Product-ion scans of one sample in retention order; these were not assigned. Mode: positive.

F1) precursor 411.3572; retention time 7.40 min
95.057, 16
97.073, 10
105.042, 14
119.060, 16
123.090, 12
135.094, 12
175.090, 12
409.207, 9
409.347, 20
411.359, 100

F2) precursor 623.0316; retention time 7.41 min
393.963, 21
413.970, 12
415.967, 14
455.984, 17
475.991, 19
477.986, 35
540.005, 94
558.016, 30
621.449, 14
623.031, 100

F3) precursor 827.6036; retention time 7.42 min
319.215, 7
529.346, 13
530.354, 3
531.363, 9
532.372, 3
655.487, 5
656.495, 3
824.599, 4
825.590, 54
827.604, 100

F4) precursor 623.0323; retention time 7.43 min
331.944, 13
393.964, 22
413.971, 14
415.966, 13
455.984, 18
475.991, 21
477.986, 37
540.004, 90
558.015, 29
623.032, 100

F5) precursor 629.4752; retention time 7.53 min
317.200, 11
318.201, 2
319.216, 4
355.061, 2
373.230, 4
374.242, 2
433.303, 2
626.462, 3
627.490, 7
629.474, 100

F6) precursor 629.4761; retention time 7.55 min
313.262, 3
317.199, 11
318.201, 4
319.209, 3
321.226, 2
373.226, 9
374.234, 3
626.523, 2
627.497, 7
629.477, 100

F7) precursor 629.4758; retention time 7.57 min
317.198, 12
318.203, 2
319.213, 1
373.225, 6
374.229, 3
424.358, 1
626.474, 1
626.513, 1
627.495, 6
629.476, 100

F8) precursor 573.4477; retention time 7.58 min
317.199, 53
318.204, 10
411.356, 17
412.365, 9
446.395, 5
473.350, 4
571.428, 14
571.471, 11
571.517, 5
573.447, 100

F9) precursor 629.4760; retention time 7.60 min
223.049, 2
313.268, 2
317.199, 16
318.200, 3
319.213, 3
373.230, 7
374.232, 2
375.243, 2
627.494, 6
629.476, 100

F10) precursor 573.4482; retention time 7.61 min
177.035, 3
317.198, 60
318.202, 12
319.203, 3
411.356, 10
412.360, 5
570.458, 4
570.538, 5
571.431, 17
573.449, 100

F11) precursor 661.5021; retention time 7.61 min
221.097, 8
235.114, 10
349.226, 11
350.231, 5
352.385, 11
405.257, 7
658.499, 5
659.477, 8
659.531, 8
661.503, 100

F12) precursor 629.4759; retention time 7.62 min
313.264, 3
317.198, 19
318.203, 4
319.213, 5
355.061, 3
373.227, 9
424.360, 2
626.506, 2
627.494, 11
629.476, 100

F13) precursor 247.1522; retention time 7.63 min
107.032, 10
124.062, 100
148.064, 28
149.067, 3
165.092, 12

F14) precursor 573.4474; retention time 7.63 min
317.199, 63
318.201, 18
319.212, 7
411.358, 24
412.358, 5
413.367, 5
473.353, 6
570.502, 4
571.433, 17
573.450, 100

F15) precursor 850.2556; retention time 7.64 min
223.047, 24
284.999, 16
299.050, 40
355.061, 100
356.062, 40
357.061, 23
359.022, 33
371.093, 36
372.095, 13
429.082, 25

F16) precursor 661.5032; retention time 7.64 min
193.103, 7
221.098, 9
235.113, 7
349.226, 12
352.386, 8
405.254, 11
658.495, 7
659.476, 15
659.518, 13
661.503, 100

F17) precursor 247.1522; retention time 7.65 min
83.029, 2
107.034, 10
124.062, 100
125.064, 9
148.063, 20
165.093, 11
189.093, 2

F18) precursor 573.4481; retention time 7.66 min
317.199, 49
318.202, 11
319.213, 5
411.356, 4
473.357, 5
513.461, 4
571.438, 14
571.479, 15
571.573, 4
573.449, 100

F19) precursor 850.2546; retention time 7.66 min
223.048, 23
284.997, 17
299.051, 26
355.062, 100
356.062, 33
357.061, 20
359.019, 30
371.093, 35
372.095, 13
429.084, 23

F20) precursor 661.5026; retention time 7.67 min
193.101, 9
221.100, 11
235.117, 7
349.227, 10
352.385, 8
405.255, 8
551.325, 5
658.515, 9
659.522, 25
661.504, 100

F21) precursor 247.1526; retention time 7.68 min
83.029, 4
107.033, 9
124.062, 100
148.065, 27
165.091, 12
189.094, 3

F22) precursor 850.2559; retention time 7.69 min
223.048, 28
284.999, 20
299.051, 45
355.062, 100
356.063, 34
357.062, 15
359.018, 26
371.092, 31
429.084, 18
445.115, 14

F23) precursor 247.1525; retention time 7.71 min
107.033, 7
124.062, 100
125.066, 7
148.064, 22
149.069, 3
165.092, 11
189.093, 4

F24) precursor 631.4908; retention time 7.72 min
313.262, 4
317.195, 3
319.214, 8
320.216, 4
352.235, 3
628.492, 4
628.531, 3
629.375, 43
629.476, 18
631.490, 100

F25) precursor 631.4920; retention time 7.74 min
313.267, 3
319.217, 9
320.217, 3
321.232, 4
352.239, 2
375.241, 3
628.510, 3
629.374, 44
629.477, 7
631.491, 100

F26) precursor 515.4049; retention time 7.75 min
256.250, 17
283.253, 18
284.266, 6
483.378, 58
484.384, 19
512.503, 13
513.388, 5
513.425, 6
513.511, 8
515.404, 100

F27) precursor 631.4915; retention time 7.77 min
313.265, 3
319.216, 10
320.218, 1
321.231, 2
337.260, 1
375.245, 4
629.373, 40
629.485, 3
629.538, 3
631.491, 100

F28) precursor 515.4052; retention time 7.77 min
228.215, 3
256.252, 12
283.253, 9
483.378, 53
484.380, 19
485.379, 3
512.406, 3
512.502, 8
513.428, 4
515.404, 100

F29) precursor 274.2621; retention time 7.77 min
106.059, 12
254.234, 22
256.252, 30
274.261, 100

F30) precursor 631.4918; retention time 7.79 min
313.264, 4
319.214, 13
320.219, 3
321.229, 2
375.242, 6
376.244, 2
377.255, 2
629.373, 39
629.502, 3
631.491, 100

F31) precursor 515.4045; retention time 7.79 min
256.249, 11
257.252, 2
283.254, 8
483.378, 65
484.381, 24
485.381, 5
512.496, 7
513.390, 2
513.508, 4
515.405, 100

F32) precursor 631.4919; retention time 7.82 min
313.264, 3
319.215, 17
320.218, 5
321.230, 2
375.244, 8
474.312, 3
530.374, 3
629.374, 36
629.483, 2
631.491, 100

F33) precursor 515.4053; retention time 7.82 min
123.093, 5
256.251, 13
257.254, 4
283.251, 8
284.254, 5
483.376, 63
484.382, 24
512.503, 10
513.422, 4
515.404, 100

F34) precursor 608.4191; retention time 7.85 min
251.224, 3
279.219, 3
296.325, 3
591.499, 4
592.500, 3
605.471, 9
606.419, 3
606.470, 5
606.523, 3
608.420, 100

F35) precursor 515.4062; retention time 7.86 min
189.147, 3
256.250, 12
283.252, 10
483.377, 53
484.380, 18
485.383, 4
512.501, 10
513.419, 7
513.508, 5
515.404, 100

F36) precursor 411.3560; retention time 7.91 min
109.074, 16
119.060, 8
121.076, 8
131.060, 9
135.090, 6
149.111, 8
157.079, 6
161.074, 6
163.124, 8
411.356, 100

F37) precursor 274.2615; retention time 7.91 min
106.060, 11
212.218, 5
230.231, 5
254.235, 7
256.251, 15
274.261, 100

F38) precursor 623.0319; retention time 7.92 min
331.944, 13
393.966, 21
413.972, 14
415.967, 15
455.982, 18
475.991, 22
477.986, 33
540.004, 91
558.014, 29
623.032, 100

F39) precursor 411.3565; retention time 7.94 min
81.037, 9
97.036, 9
121.076, 12
123.091, 11
135.091, 20
161.077, 8
163.127, 12
275.258, 9
409.210, 9
411.355, 100

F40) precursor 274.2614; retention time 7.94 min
70.033, 5
88.046, 7
102.062, 7
106.059, 6
212.221, 5
230.126, 6
230.234, 6
254.232, 15
256.249, 22
274.261, 100

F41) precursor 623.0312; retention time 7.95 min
331.944, 10
393.966, 20
413.971, 16
415.966, 12
455.983, 22
475.988, 16
477.986, 33
540.005, 94
558.015, 32
623.032, 100

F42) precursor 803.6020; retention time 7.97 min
319.211, 6
505.348, 7
506.352, 4
545.355, 6
613.484, 4
614.484, 6
615.496, 5
800.597, 11
801.589, 100
803.604, 73

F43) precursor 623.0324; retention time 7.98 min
331.946, 12
393.963, 21
413.970, 18
415.967, 11
455.981, 18
475.991, 20
477.985, 30
540.004, 100
558.013, 23
623.032, 95

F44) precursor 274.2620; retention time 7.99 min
88.044, 6
106.059, 11
254.233, 7
255.236, 9
256.251, 21
257.256, 5
274.261, 100

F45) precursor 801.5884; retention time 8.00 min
319.216, 14
505.353, 12
506.352, 5
545.346, 8
547.353, 7
615.495, 8
785.596, 8
786.598, 6
799.569, 26
801.591, 100

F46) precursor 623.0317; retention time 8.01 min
393.965, 20
413.970, 14
415.966, 15
455.982, 21
475.989, 19
477.986, 37
540.004, 100
541.007, 11
558.016, 30
623.031, 89

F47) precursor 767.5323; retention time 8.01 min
317.195, 3
433.296, 3
511.285, 25
513.297, 4
749.600, 3
764.584, 7
764.689, 4
765.559, 7
765.592, 9
767.530, 100

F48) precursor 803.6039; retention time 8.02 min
319.218, 9
505.344, 9
545.343, 7
547.361, 5
615.488, 4
631.485, 3
800.590, 13
801.589, 100
801.734, 4
803.601, 70

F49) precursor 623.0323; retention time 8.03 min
331.945, 13
393.963, 28
413.971, 13
415.968, 11
455.982, 19
475.991, 24
477.985, 34
540.005, 87
558.016, 31
623.031, 100

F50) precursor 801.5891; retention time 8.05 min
227.113, 6
319.210, 14
505.351, 7
545.354, 7
547.358, 4
615.498, 4
798.559, 3
798.598, 5
799.606, 27
801.588, 100

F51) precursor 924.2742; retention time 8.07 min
223.046, 15
284.998, 17
299.050, 30
355.062, 100
356.063, 36
357.060, 23
359.021, 38
371.092, 54
429.082, 40
430.083, 16

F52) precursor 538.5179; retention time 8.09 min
180.155, 5
196.187, 12
208.189, 100
209.192, 18
226.201, 13
256.250, 11
264.255, 10
283.252, 7
284.284, 4
311.284, 11

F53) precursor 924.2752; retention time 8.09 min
223.047, 17
284.998, 16
299.050, 35
355.062, 100
356.062, 38
359.021, 48
371.094, 56
372.094, 17
429.083, 41
430.086, 19

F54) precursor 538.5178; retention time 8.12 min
180.156, 6
196.188, 9
208.189, 100
209.192, 16
226.201, 13
256.249, 9
264.257, 5
284.282, 4
311.286, 9
536.606, 3

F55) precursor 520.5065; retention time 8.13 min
180.156, 9
208.189, 100
209.192, 22
223.087, 8
226.199, 18
268.292, 9
351.171, 9
517.353, 11
517.425, 24
518.449, 49

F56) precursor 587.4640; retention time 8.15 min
123.091, 4
209.098, 4
331.215, 47
332.217, 11
558.013, 7
584.487, 5
584.513, 5
585.446, 24
585.517, 16
587.465, 100

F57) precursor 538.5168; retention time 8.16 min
180.156, 29
208.188, 100
209.191, 17
226.200, 16
256.250, 17
264.255, 12
283.252, 19
284.283, 18
311.283, 22
536.454, 8

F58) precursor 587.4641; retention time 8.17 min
95.058, 4
283.251, 3
331.214, 61
332.217, 20
333.220, 4
488.377, 3
558.021, 5
584.497, 8
585.448, 28
587.463, 100

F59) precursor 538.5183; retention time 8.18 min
180.153, 7
196.189, 10
208.189, 100
209.194, 14
226.199, 14
256.251, 16
264.258, 12
284.284, 6
311.284, 20
536.447, 7

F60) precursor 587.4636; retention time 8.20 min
293.177, 2
331.215, 65
332.217, 19
333.223, 4
558.011, 5
584.272, 2
584.497, 4
584.584, 2
585.450, 14
587.463, 100

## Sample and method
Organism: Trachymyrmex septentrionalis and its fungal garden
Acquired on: impact HD
Sample: material: fungus garden; latitude and longitude as deposited: 39.87 N, 74.53 W; extract: dichloromethane:methanol 2:1
Dataset: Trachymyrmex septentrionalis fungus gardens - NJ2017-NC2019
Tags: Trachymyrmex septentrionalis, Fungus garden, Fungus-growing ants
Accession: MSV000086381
